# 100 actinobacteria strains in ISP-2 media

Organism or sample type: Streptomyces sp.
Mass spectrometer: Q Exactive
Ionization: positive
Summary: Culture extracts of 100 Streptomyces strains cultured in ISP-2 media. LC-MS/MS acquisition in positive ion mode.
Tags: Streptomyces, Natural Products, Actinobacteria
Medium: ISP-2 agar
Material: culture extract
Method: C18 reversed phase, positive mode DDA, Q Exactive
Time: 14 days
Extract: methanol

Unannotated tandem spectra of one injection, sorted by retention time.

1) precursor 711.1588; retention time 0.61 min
711.1592 55
668.1716 2
667.1693 17
625.1587 7
523.1270 10
506.1200 9
505.1165 78
493.1162 3
479.1374 8
462.1301 10
461.1267 100
419.1172 3
329.0847 3
287.0738 10

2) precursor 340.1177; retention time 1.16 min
340.1180 44
335.1127 4
323.0911 7
318.1044 5
317.1020 100
300.0757 8
299.0912 40
295.0963 2
272.0795 6
271.0966 9
261.0600 2
227.0336 2
204.0179 5
186.0073 6
140.0020 3
136.0617 6
123.0805 3

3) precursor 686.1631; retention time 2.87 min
686.1635 4
551.1494 16
550.1469 100
534.1230 3
533.1198 18
532.1361 4
515.1090 4
508.1251 11
505.1239 3
488.0970 2
482.0519 4
414.1307 4
394.0459 4
364.0464 4
363.0622 3
350.0557 4
347.0436 7
346.0357 5

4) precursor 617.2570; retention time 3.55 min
617.2567 38
497.2356 9
482.2435 15
481.2408 100
431.1564 11
413.1455 6
361.2194 7
344.1928 4
295.1401 13
277.1296 15
235.1081 5
205.1185 10

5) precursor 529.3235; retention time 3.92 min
529.3232 48
511.3138 2
479.2876 5
456.2886 2
455.2865 15
405.2500 9
385.2155 2
384.2130 19
366.2021 3
311.1795 8
310.1762 100
292.1657 2
278.1498 9
260.1400 2
253.1547 11
209.1161 7
208.1080 5
146.1176 4

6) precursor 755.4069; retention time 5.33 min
564.2918 10
518.2856 13
361.2122 17
355.1862 21
350.1711 9
322.1760 17
295.1651 11
293.1494 10
265.1546 17
250.1437 49
186.1124 32
165.0910 48
147.0804 64
146.1175 100
130.0863 14
123.0805 11
119.0855 19
112.0756 13

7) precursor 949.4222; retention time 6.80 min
789.3748 10
718.2999 24
671.3029 19
670.3012 97
652.2911 29
643.3097 18
642.3069 100
624.2993 16
571.2336 27
543.2378 54
526.2115 16
501.2281 10
491.2436 15
474.2169 28
327.1342 28
299.1387 11
290.1863 10
263.1749 11

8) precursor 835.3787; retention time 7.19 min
719.2888 22
718.3010 25
670.3010 43
652.2909 22
642.3063 78
624.2961 21
589.2429 19
572.2161 73
571.2333 54
543.2379 100
526.2112 49
500.2322 24
491.2432 29
474.2168 84
345.1440 18
290.1861 24
263.1752 46
196.0967 20

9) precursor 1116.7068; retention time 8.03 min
686.4479 15
592.3495 21
573.3649 28
555.3533 44
525.3638 11
521.3143 17
422.2437 22
412.2810 16
394.2702 41
388.2595 49
299.1959 15
293.1858 16
281.1860 48
275.1753 32
253.1910 17
190.0861 22
162.0915 19
134.0964 100

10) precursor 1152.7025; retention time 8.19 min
1152.7031 45
1040.6223 23
1039.6198 100
128.0774 3
100.1112 2

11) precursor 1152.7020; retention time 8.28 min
1152.7034 41
1040.6228 23
1039.6200 100
968.5825 2
128.0780 2

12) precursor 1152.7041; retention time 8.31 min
1152.7037 44
1040.6212 23
1039.6190 100
860.2900 2
798.4280 2
733.6774 2
439.0365 2
428.8984 2
181.0837 3
123.0416 4
